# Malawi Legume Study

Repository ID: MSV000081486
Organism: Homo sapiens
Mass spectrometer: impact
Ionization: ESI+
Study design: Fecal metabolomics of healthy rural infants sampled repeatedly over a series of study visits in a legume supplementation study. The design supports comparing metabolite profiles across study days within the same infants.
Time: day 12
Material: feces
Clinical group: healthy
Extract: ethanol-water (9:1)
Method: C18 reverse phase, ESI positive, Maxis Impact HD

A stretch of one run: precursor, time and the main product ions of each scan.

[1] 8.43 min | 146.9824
146.984:199 133.965:167 123.967:999 104.048:48 87.022:145

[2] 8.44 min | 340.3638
340.361:999 338.349:78 338.113:437 337.100:30 326.176:35 321.313:35 321.279:43 313.152:38 299.133:29 282.181:30 256.059:58 252.151:30 230.054:44 185.078:38 169.088:32 163.078:37 105.036:44 95.087:44

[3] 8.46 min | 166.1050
138.101:44 125.084:95 124.088:999 107.062:54 83.061:66 81.043:53

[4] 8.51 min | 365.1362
365.136:999 363.151:82 348.314:68 294.917:74 293.163:63 254.232:63 250.879:68 243.087:79 237.121:82 236.879:104 226.953:112 202.901:106 184.888:224 168.040:131 158.963:115 157.080:71 99.116:79 80.939:65

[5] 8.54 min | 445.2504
443.334:999 442.976:131 404.909:91 400.800:67 338.022:74 315.103:84 315.011:101 311.185:67 279.153:71 273.952:101 264.077:67 213.980:101 184.891:151 177.010:81 170.014:91 166.048:104 165.070:77 87.975:87

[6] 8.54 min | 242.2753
197.986:684 185.888:605 184.873:947 153.984:631 134.047:500 133.975:631 85.102:999

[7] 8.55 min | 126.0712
124.086:897 107.056:530 84.081:612 84.045:999

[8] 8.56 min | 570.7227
570.725:999 568.430:172 567.852:183 554.376:124 500.832:110 337.102:121 300.295:128 285.248:150 277.873:135 235.162:150 215.148:128 200.953:117 186.121:110 183.042:106 176.137:183 157.130:150 117.092:124 81.030:146

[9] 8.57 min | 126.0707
126.067:999 107.063:75 86.066:140

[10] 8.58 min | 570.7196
570.720:999 568.571:124 553.446:68 414.804:52 350.085:53 344.780:53 255.151:50 253.178:69 244.171:56 233.031:47 215.122:60 184.884:62 175.128:52 169.033:58 117.092:193 100.087:49 99.086:60 81.031:142

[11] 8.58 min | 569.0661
566.583:978 544.864:595 540.264:701 430.911:723 377.877:595 371.239:574 335.875:595 283.158:595 281.876:680 226.952:744 215.141:574 196.018:680 192.176:978 184.895:808 162.107:574 153.057:723 135.104:574 87.042:999

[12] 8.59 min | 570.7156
570.719:999 568.560:67 568.365:48 419.813:45 380.248:54 273.188:65 267.171:42 244.171:52 244.097:42 235.185:43 215.150:46 203.053:41 195.972:45 186.126:127 184.891:57 175.132:70 157.100:46 117.091:129

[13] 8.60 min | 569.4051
563.370:463 496.839:475 437.297:487 429.289:402 424.702:402 317.882:390 286.153:463 272.902:451 254.069:402 253.930:414 229.230:560 200.950:609 186.126:999 184.891:731 175.127:840 164.001:463 117.092:548 81.029:840

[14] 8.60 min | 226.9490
212.129:69 210.090:89 184.070:62 163.963:55 158.960:281 108.986:55 90.977:999

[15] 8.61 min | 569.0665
567.344:398 565.573:408 488.339:462 400.734:440 331.211:473 291.221:494 282.277:655 248.176:451 247.828:440 244.175:655 215.144:870 187.123:440 186.125:999 184.890:655 177.116:440 117.089:935 99.081:559 81.030:634

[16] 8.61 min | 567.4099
565.567:444 564.382:458 554.867:472 474.732:430 400.771:472 400.260:416 362.933:652 327.335:638 326.216:472 322.726:486 311.311:555 310.313:430 302.704:999 282.282:971 280.271:486 226.950:597 215.132:430 193.030:555

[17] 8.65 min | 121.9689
108.064:999

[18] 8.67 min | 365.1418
365.137:999 363.436:88 363.214:114 353.404:66 335.187:74 309.150:101 293.143:80 253.880:88 242.854:85 234.986:106 233.077:77 226.947:191 181.907:90 180.923:112 168.042:109 151.084:64 129.986:64 90.977:120

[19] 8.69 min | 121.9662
121.965:999 98.304:519

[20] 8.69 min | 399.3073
399.307:999 397.317:44 397.268:82 397.198:51 377.019:66 357.176:46 348.056:47 337.090:46 284.809:57 261.061:44 251.918:66 233.020:57 226.955:46 197.074:46 184.890:97 171.105:44 151.010:42 90.975:47

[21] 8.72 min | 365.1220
307.211:221 268.112:153 253.929:221 250.889:168 226.956:427 213.983:214 195.973:153 195.103:206 185.892:183 184.892:999 181.088:214 165.044:221 159.958:175 151.095:198 151.015:160 132.003:320 126.137:183 90.978:412

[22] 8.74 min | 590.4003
590.400:947 588.892:76 588.552:434 588.503:86 588.386:70 587.548:999 576.569:157 352.799:57 331.233:59 286.857:59 273.185:56 267.180:69 252.877:63 215.145:66 186.124:93 117.091:56 115.077:63 81.031:81

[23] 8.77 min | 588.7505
583.414:262 447.276:372 409.776:343 349.261:328 346.783:328 306.211:306 302.207:488 273.176:365 253.170:255 248.174:561 244.164:773 233.178:613 186.129:452 175.131:540 172.055:270 117.090:999 81.032:656

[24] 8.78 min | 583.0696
581.402:552 581.274:567 447.305:611 383.885:552 371.231:552 337.103:894 331.950:969 313.015:552 287.879:552 273.695:597 273.182:716 264.246:552 234.178:626 226.948:820 186.120:522 157.123:567 117.092:999 87.045:611

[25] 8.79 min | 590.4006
590.403:913 588.552:636 587.550:999 576.564:44 273.187:41 267.178:61 247.830:49 215.145:88 186.123:82 175.137:80 117.090:121 81.033:78

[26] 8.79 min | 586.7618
467.335:185 447.304:166 344.875:189 305.851:274 291.217:481 273.695:248 247.828:603 244.165:486 233.176:203 215.145:945 213.986:162 186.123:360 177.122:175 175.131:513 157.105:230 156.954:171 117.092:999 81.031:405

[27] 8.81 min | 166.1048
148.087:97 125.085:81 124.087:999 107.060:81 84.044:42 81.042:52

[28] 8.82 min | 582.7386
580.377:229 579.883:379 438.781:222 389.246:235 273.698:287 252.877:261 228.816:339 215.149:398 200.126:261 186.121:418 185.156:248 184.887:366 175.135:934 168.043:248 128.951:241 117.091:999 99.082:209 81.030:718

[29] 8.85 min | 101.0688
101.070:999 84.088:20 84.045:29 83.084:117

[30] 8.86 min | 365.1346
365.137:999 363.299:64 363.178:76 321.937:50 320.872:56 280.143:52 254.049:54 239.033:58 227.134:54 226.954:299 184.907:78 184.887:107 184.868:52 182.903:47 163.000:47 158.965:97 109.099:68 90.978:124

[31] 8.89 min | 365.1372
365.137:999 363.281:25 309.137:27 307.138:44 256.087:30 251.124:28 249.117:30 228.115:36 226.953:141 201.077:28 184.891:28 182.894:49 165.047:35 158.965:30 90.977:136 87.975:31

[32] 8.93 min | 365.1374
365.136:999 350.304:32 330.120:49 320.865:32 303.089:38 277.176:32 253.930:40 253.111:70 233.950:36 233.234:36 226.952:43 203.182:35 185.883:30 184.888:78 170.030:81 159.975:40 158.963:150 90.977:99

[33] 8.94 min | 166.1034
148.085:51 124.087:999 124.066:59 84.045:64 83.059:48

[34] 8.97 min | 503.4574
503.458:999 501.884:151 501.328:179 494.306:119 457.270:138 444.992:133 415.790:115 399.233:229 388.850:261 365.133:160 343.228:115 260.863:142 252.860:110 234.018:115 184.892:413 169.036:110 168.041:119 165.028:124

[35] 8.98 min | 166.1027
149.085:42 148.088:81 125.087:121 124.087:999

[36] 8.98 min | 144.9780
131.962:129 121.966:999

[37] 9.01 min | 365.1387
365.134:999 363.182:33 363.157:34 342.397:39 303.129:35 265.049:35 252.877:77 226.943:54 222.119:33 218.032:37 184.889:70 175.124:31 158.963:198 152.001:30 147.931:53 142.122:29 95.082:28 90.976:50

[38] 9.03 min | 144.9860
131.963:109 123.965:57 121.966:999

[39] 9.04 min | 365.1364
365.139:999 363.237:55 349.144:47 305.971:40 298.805:38 252.914:61 231.061:64 230.988:38 226.948:115 221.111:37 217.194:40 184.886:52 182.894:60 179.107:43 173.013:40 158.964:47 140.959:46 90.977:177

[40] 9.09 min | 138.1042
138.103:999 111.093:82

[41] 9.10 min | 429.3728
429.368:686 427.359:81 427.304:999 427.232:250 388.088:84 373.325:87 367.205:81 259.891:75 246.040:78 226.952:626 216.928:75 209.064:81 190.906:78 165.091:430 158.962:202 140.959:87 135.040:96 90.978:442

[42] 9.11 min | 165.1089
165.112:351 148.088:88 124.087:999 123.091:46 85.039:41 83.059:110

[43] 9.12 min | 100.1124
100.110:999 83.086:589

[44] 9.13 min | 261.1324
261.131:999 245.126:42 238.878:70 220.040:60 202.858:65 202.077:55 192.901:52 188.144:60 179.096:65 126.028:62 124.116:60 120.987:72 104.994:62 90.973:104

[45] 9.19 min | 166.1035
151.013:48 149.092:61 148.088:176 148.066:46 126.075:52 125.084:191 124.087:999 107.056:54

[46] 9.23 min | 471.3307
471.328:999 469.320:138 336.921:72 296.895:129 295.898:95 284.807:77 261.810:138 256.002:80 234.023:75 233.026:95 181.079:89 176.080:80 170.003:80 158.965:155 157.059:72 148.015:69 143.110:80 82.945:86

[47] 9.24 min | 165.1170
165.114:507 148.085:98 125.083:66 124.087:999 84.044:47

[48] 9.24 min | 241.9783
227.113:304 222.115:275 201.129:391 186.107:376 185.880:290 184.987:290 184.893:637 175.039:290 173.995:391 152.964:391 137.050:406 136.099:333 107.966:999 99.116:333 90.976:666

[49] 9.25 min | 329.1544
327.186:174 326.982:200 284.072:138 271.127:128 268.119:179 255.116:282 253.170:133 183.078:133 162.910:220 158.966:850 158.033:128 155.070:138 149.061:164 125.069:128 124.084:210 123.116:138 90.977:999 83.059:179

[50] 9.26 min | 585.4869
585.482:999 583.894:366 583.449:222 583.383:406 582.868:593 582.366:707 565.389:131 559.367:153 530.421:166 502.987:140 494.901:384 368.952:209 313.043:153 294.947:209 267.056:135 235.138:166 195.974:454 148.014:148

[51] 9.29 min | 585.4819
585.486:999 583.906:333 583.383:345 582.874:617 582.366:892 535.906:164 529.505:152 451.058:148 395.165:144 368.937:144 299.129:136 263.960:185 259.002:193 217.081:136 195.970:238 185.892:222 184.887:160 90.974:206

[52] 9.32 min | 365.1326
365.134:999 363.245:53 326.173:41 307.151:72 275.084:51 263.099:44 246.072:35 231.018:35 227.928:40 226.952:69 226.928:50 219.022:38 205.078:43 194.948:48 184.895:68 158.968:50 157.025:34 90.977:147

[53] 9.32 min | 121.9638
121.965:999 83.057:105

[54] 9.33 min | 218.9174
217.105:159 201.100:53 200.133:62 192.001:138 191.100:88 189.099:79 177.070:82 173.986:167 169.994:94 162.046:71 161.083:59 159.091:53 133.076:79 109.077:47 108.990:147 91.979:50 90.976:999 82.946:220

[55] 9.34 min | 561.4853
561.487:999 559.864:65 559.516:259 559.474:118 559.375:383 545.510:103 544.512:76 515.323:115 337.100:47 310.320:113 282.280:83 265.275:68 264.270:286 226.950:70 200.953:55 158.961:81 117.094:82 90.977:60

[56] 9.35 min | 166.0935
166.097:999 148.089:34 125.083:33 124.087:447 107.061:38 83.060:28

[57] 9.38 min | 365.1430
363.208:239 363.172:201 363.144:155 295.119:210 278.068:88 253.930:109 233.017:105 228.953:139 226.951:999 216.914:84 191.023:88 184.889:269 159.199:88 158.964:957 149.027:143 136.087:97 90.976:919 83.949:139

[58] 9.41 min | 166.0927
148.087:48 125.071:49 124.086:999 107.062:46 81.042:43

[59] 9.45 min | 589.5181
589.513:880 587.549:999 587.493:243 587.431:78 311.296:87 311.273:49 284.882:57 218.923:81 195.968:59 185.152:43 184.888:50 181.085:47 170.963:44 168.040:44 157.117:41 135.117:41 121.100:54 101.074:79

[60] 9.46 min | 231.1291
215.113:330 213.111:417 212.172:637 210.976:319 192.162:351 190.104:582 188.887:264 184.890:747 184.853:308 176.120:308 162.991:351 162.903:242 158.104:362 150.064:681 148.087:999 122.093:297 104.006:450 87.979:384

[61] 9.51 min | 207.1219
207.123:999 190.101:38 189.114:57 179.154:41 166.101:280 166.061:40 165.111:512 165.079:45 150.066:70 149.109:59 149.071:45 148.087:144 147.055:41 126.090:54 125.069:36 124.087:201 82.069:43 80.949:43

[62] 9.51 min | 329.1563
329.154:999 327.147:99 327.085:70 283.148:163 271.094:82 265.750:76 261.074:149 241.217:87 229.114:114 191.027:154 183.066:102 177.096:76 158.964:300 124.086:131 123.040:84 107.935:108 105.031:70 90.976:323

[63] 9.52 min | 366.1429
366.139:999 364.178:294 363.296:188 363.146:135 280.083:126 263.133:126 258.963:135 197.074:111 177.159:111 177.087:140 174.972:126 155.073:135 147.080:232 147.013:111 125.095:111 109.026:140 107.085:116 103.078:126

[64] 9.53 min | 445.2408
445.240:916 443.335:999 443.236:142 399.933:75 399.231:76 399.182:47 331.944:111 310.093:62 279.116:47 263.960:55 233.027:90 226.947:66 213.981:82 195.968:92 181.084:57 167.110:54 88.971:47 85.099:55

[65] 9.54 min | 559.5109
557.377:999 557.298:372 515.307:709 514.132:302 502.374:314 500.913:325 351.220:314 300.142:314 284.291:325 226.942:744 216.924:383 193.120:337 184.979:453 184.885:325 101.076:558 90.980:442 85.098:372 81.878:291

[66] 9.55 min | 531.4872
531.487:999 529.398:50 529.253:42 503.449:42 485.311:38 338.321:38 295.901:45 258.005:42 239.088:38 226.953:494 226.922:62 221.080:36 209.082:39 168.038:36 163.003:42 158.964:83 133.089:37 101.061:39

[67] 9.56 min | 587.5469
587.548:999 584.388:55 584.054:36 532.494:47 494.890:43 426.941:41 424.265:36 377.940:38 371.186:40 301.016:40 254.105:45 216.921:82 197.079:48 195.972:77 190.904:36 177.034:36 101.073:35 80.947:42

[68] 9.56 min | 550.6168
548.906:468 530.837:484 412.762:468 381.192:593 298.341:890 287.068:484 263.960:562 257.974:484 255.027:531 232.918:453 226.947:500 216.927:515 215.150:577 200.121:500 152.008:422 117.094:999 90.980:781 87.045:500

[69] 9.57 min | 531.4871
531.489:999 529.434:22 436.934:16 362.925:17 284.975:15 283.276:18 258.006:18 235.972:13 231.106:13 227.839:13 226.956:111 216.924:13 195.971:17 170.035:29 158.966:15 135.087:13 101.062:12 90.975:62

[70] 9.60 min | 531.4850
531.489:999 529.315:22 529.273:19 528.986:21 528.475:18 528.312:20 486.964:19 362.927:50 316.957:18 276.029:20 263.944:23 226.952:153 216.919:22 195.966:23 170.035:23 158.963:61 156.986:23 90.975:66

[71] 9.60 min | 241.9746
226.135:605 226.114:421 198.090:552 195.971:683 175.038:473 175.007:605 174.013:500 172.957:999 142.093:920 119.087:552 107.968:578 97.099:552

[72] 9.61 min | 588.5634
586.992:379 586.404:597 585.305:425 543.372:390 532.523:482 496.885:459 494.900:999 368.952:907 331.954:884 232.985:379 217.079:402 216.922:528 195.973:459 191.013:574 184.885:390 158.962:425 148.013:436 90.978:367

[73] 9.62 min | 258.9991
242.148:72 240.175:60 233.894:54 218.107:57 215.028:81 198.099:127 191.027:48 190.978:78 147.053:94 142.059:81 124.085:60 104.007:253 90.977:999 87.975:151

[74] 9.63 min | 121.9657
121.967:999 103.335:69 80.605:77
